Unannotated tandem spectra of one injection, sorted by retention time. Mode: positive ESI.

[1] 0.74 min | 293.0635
<pre>
70.066 / 14
72.081 / 5
84.044 / 5
84.081 / 18
86.097 / 11
91.030 / 5
183.044 / 6
194.198 / 6
247.107 / 6
293.063 / 100
</pre>

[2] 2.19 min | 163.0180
<pre>
62.076 / 8
80.946 / 10
107.086 / 13
110.847 / 8
116.966 / 19
122.076 / 8
139.982 / 100
140.031 / 10
140.067 / 50
163.019 / 9
</pre>

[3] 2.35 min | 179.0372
<pre>
123.092 / 6
147.044 / 6
151.075 / 8
155.975 / 12
179.037 / 100
</pre>

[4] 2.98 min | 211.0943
<pre>
56.966 / 3
67.055 / 5
74.918 / 3
81.034 / 12
83.050 / 4
84.081 / 4
93.070 / 4
109.065 / 5
126.160 / 4
131.175 / 5
133.101 / 4
138.091 / 8
148.113 / 6
165.055 / 5
166.124 / 5
167.071 / 7
193.122 / 8
211.094 / 100
</pre>

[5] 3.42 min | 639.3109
<pre>
70.066 / 4
82.896 / 4
129.085 / 4
180.102 / 21
201.015 / 5
212.066 / 63
224.066 / 80
262.026 / 5
337.150 / 9
345.155 / 100
389.145 / 44
470.240 / 18
483.824 / 5
514.230 / 51
639.312 / 12
</pre>

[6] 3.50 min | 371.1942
<pre>
51.905 / 6
55.055 / 8
67.022 / 8
79.957 / 7
83.086 / 8
84.081 / 13
119.086 / 10
126.092 / 18
137.060 / 10
215.913 / 8
246.112 / 22
271.123 / 24
353.248 / 19
371.190 / 100
</pre>

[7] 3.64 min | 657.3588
<pre>
180.102 / 5
226.082 / 36
329.183 / 48
351.166 / 100
</pre>

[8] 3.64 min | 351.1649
<pre>
226.082 / 100
227.180 / 3
309.156 / 20
351.166 / 71
</pre>

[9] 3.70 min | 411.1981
<pre>
55.055 / 6
83.086 / 11
84.081 / 11
92.105 / 5
126.091 / 9
168.102 / 11
180.102 / 6
180.851 / 5
244.743 / 5
295.153 / 6
351.251 / 15
411.199 / 100
</pre>

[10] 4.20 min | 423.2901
<pre>
108.081 / 4
130.065 / 100
131.069 / 55
168.102 / 33
169.105 / 18
180.102 / 21
181.105 / 14
240.232 / 49
293.186 / 13
294.189 / 18
405.312 / 3
</pre>

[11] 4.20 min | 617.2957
<pre>
148.076 / 100
166.086 / 46
202.084 / 4
273.160 / 9
283.145 / 4
291.170 / 9
301.155 / 21
</pre>

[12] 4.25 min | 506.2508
<pre>
70.914 / 4
73.105 / 5
255.185 / 8
256.193 / 17
257.197 / 10
381.276 / 7
465.226 / 100
</pre>

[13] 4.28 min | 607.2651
<pre>
80.101 / 4
84.991 / 3
89.998 / 3
105.133 / 4
140.932 / 4
143.106 / 4
151.076 / 6
159.124 / 4
165.018 / 54
168.102 / 22
180.102 / 22
183.029 / 49
244.214 / 4
274.854 / 4
293.186 / 13
304.764 / 4
315.052 / 6
315.086 / 100
349.242 / 4
384.989 / 4
442.141 / 5
</pre>

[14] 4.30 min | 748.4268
<pre>
126.091 / 5
152.071 / 7
164.071 / 6
180.102 / 100
271.144 / 3
305.186 / 6
331.165 / 19
456.249 / 20
</pre>

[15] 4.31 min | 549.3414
<pre>
134.097 / 11
180.102 / 100
257.165 / 40
299.175 / 5
300.183 / 10
305.185 / 4
424.257 / 4
</pre>

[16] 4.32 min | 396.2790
<pre>
57.915 / 6
67.076 / 6
91.864 / 8
170.020 / 6
198.894 / 6
273.262 / 7
284.918 / 7
396.281 / 100
</pre>

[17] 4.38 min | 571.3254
<pre>
91.870 / 5
134.097 / 7
148.073 / 27
153.005 / 3
153.018 / 4
180.102 / 5
184.075 / 4
202.084 / 100
257.165 / 15
315.167 / 37
327.168 / 14
379.837 / 5
429.760 / 6
571.323 / 28
</pre>

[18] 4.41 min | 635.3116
<pre>
180.102 / 39
224.059 / 17
242.070 / 8
254.069 / 5
331.135 / 17
343.140 / 7
349.144 / 100
361.143 / 4
367.154 / 30
385.144 / 8
456.217 / 11
510.229 / 16
635.313 / 4
</pre>

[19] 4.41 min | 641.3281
<pre>
162.092 / 3
180.102 / 14
212.066 / 34
224.066 / 100
295.139 / 7
315.168 / 23
337.150 / 75
349.149 / 12
355.160 / 17
496.237 / 5
514.249 / 4
621.324 / 7
641.336 / 7
</pre>

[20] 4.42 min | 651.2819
<pre>
84.081 / 4
180.102 / 41
188.221 / 4
252.032 / 6
275.917 / 4
279.867 / 3
305.095 / 5
333.126 / 9
339.323 / 4
347.106 / 14
359.105 / 16
365.116 / 100
472.188 / 7
526.201 / 4
628.088 / 4
651.281 / 8
</pre>

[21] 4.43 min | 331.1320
<pre>
180.102 / 5
198.080 / 3
206.048 / 7
212.237 / 3
224.060 / 100
240.054 / 5
242.070 / 50
331.133 / 11
</pre>

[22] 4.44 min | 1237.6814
<pre>
148.073 / 17
202.084 / 68
212.066 / 23
224.066 / 100
315.168 / 85
327.170 / 14
337.112 / 4
337.150 / 59
349.150 / 9
355.161 / 5
372.213 / 3
619.346 / 10
641.330 / 11
895.615 / 3
</pre>

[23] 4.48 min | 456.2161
<pre>
81.070 / 4
95.086 / 5
97.101 / 4
119.086 / 5
126.075 / 4
135.117 / 4
180.103 / 5
224.059 / 36
242.071 / 15
295.202 / 5
331.132 / 9
349.144 / 100
367.154 / 37
414.268 / 8
415.279 / 6
</pre>

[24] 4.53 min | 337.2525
<pre>
69.070 / 7
81.070 / 8
83.086 / 10
95.085 / 10
105.070 / 6
107.085 / 13
119.086 / 6
121.101 / 8
145.102 / 10
209.132 / 8
211.148 / 11
223.149 / 7
225.165 / 12
229.159 / 8
237.163 / 7
248.102 / 8
255.175 / 22
281.191 / 11
301.217 / 7
309.258 / 12
319.242 / 38
337.255 / 100
</pre>

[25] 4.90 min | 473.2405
<pre>
80.948 / 100
137.046 / 5
437.264 / 12
450.262 / 3
473.240 / 5
</pre>

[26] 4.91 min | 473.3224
<pre>
80.948 / 100
137.046 / 4
437.264 / 14
450.263 / 4
473.325 / 77
</pre>

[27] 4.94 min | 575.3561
<pre>
148.073 / 31
202.084 / 100
283.178 / 4
315.168 / 67
327.168 / 36
575.355 / 10
</pre>

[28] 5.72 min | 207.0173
<pre>
115.964 / 100
116.972 / 5
133.975 / 44
156.990 / 6
165.991 / 10
184.002 / 21
</pre>

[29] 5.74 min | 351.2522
<pre>
55.055 / 3
67.055 / 24
69.070 / 2
79.054 / 15
81.070 / 27
83.086 / 5
91.054 / 8
93.070 / 24
95.086 / 24
97.101 / 2
101.025 / 2
105.070 / 3
107.086 / 11
109.101 / 7
121.101 / 10
135.117 / 6
148.807 / 2
149.133 / 4
291.228 / 3
320.863 / 3
351.251 / 100
</pre>

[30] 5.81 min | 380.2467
<pre>
131.000 / 3
170.995 / 5
174.990 / 11
181.052 / 3
185.011 / 12
189.006 / 24
195.068 / 3
199.026 / 9
203.021 / 13
213.042 / 5
217.037 / 4
297.137 / 3
321.210 / 43
337.168 / 6
339.183 / 16
339.221 / 100
357.232 / 55
375.242 / 5
</pre>

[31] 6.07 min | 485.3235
<pre>
136.992 / 5
187.037 / 14
321.276 / 13
397.272 / 37
485.318 / 100
</pre>

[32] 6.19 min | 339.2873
<pre>
64.016 / 4
81.070 / 14
83.086 / 5
95.086 / 7
109.101 / 10
135.117 / 6
167.819 / 4
231.760 / 5
292.836 / 14
310.849 / 6
321.257 / 10
339.289 / 100
</pre>

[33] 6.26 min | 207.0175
<pre>
115.964 / 100
116.972 / 4
133.975 / 43
156.991 / 6
165.991 / 9
184.002 / 20
</pre>

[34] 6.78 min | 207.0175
<pre>
115.964 / 100
116.972 / 4
133.975 / 45
156.991 / 6
165.991 / 8
184.002 / 19
</pre>

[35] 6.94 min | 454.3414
<pre>
61.009 / 5
61.085 / 5
67.021 / 5
76.100 / 5
136.078 / 6
144.127 / 5
172.050 / 14
181.012 / 7
305.283 / 12
315.767 / 6
413.265 / 11
454.342 / 100
</pre>

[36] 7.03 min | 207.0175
<pre>
115.964 / 100
116.972 / 5
133.975 / 45
156.991 / 5
165.991 / 9
184.002 / 19
</pre>

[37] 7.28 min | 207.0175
<pre>
115.964 / 100
116.972 / 4
133.975 / 47
156.991 / 5
165.991 / 9
184.002 / 19
</pre>

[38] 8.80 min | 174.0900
<pre>
72.898 / 4
92.037 / 26
106.053 / 10
109.084 / 6
133.064 / 40
152.832 / 6
174.090 / 100
</pre>

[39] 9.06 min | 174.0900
<pre>
52.938 / 6
67.880 / 6
92.037 / 28
129.013 / 8
133.064 / 44
158.938 / 7
174.090 / 100
</pre>

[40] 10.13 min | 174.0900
<pre>
58.942 / 3
77.087 / 3
92.037 / 13
133.063 / 33
147.068 / 4
147.079 / 5
159.911 / 4
174.090 / 100
</pre>

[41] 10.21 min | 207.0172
<pre>
115.964 / 100
116.972 / 5
124.087 / 3
133.975 / 43
156.991 / 5
165.113 / 4
165.991 / 9
184.002 / 18
</pre>

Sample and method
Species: Homo sapiens
Instrument: Q Exactive
Study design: Pilot metabolomics of people with rheumatoid arthritis on a diet intervention. Feces, blood plasma and blood serum were sampled before (day -14), at start (day 0) and after (day +14) the diet.
Sample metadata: time: 14 days before diet; material: feces; clinical group: rheumatoid arthritis; treatment: Rox diet
Dataset: Pilot Data - Human Rheumatoid arthritis
Tags: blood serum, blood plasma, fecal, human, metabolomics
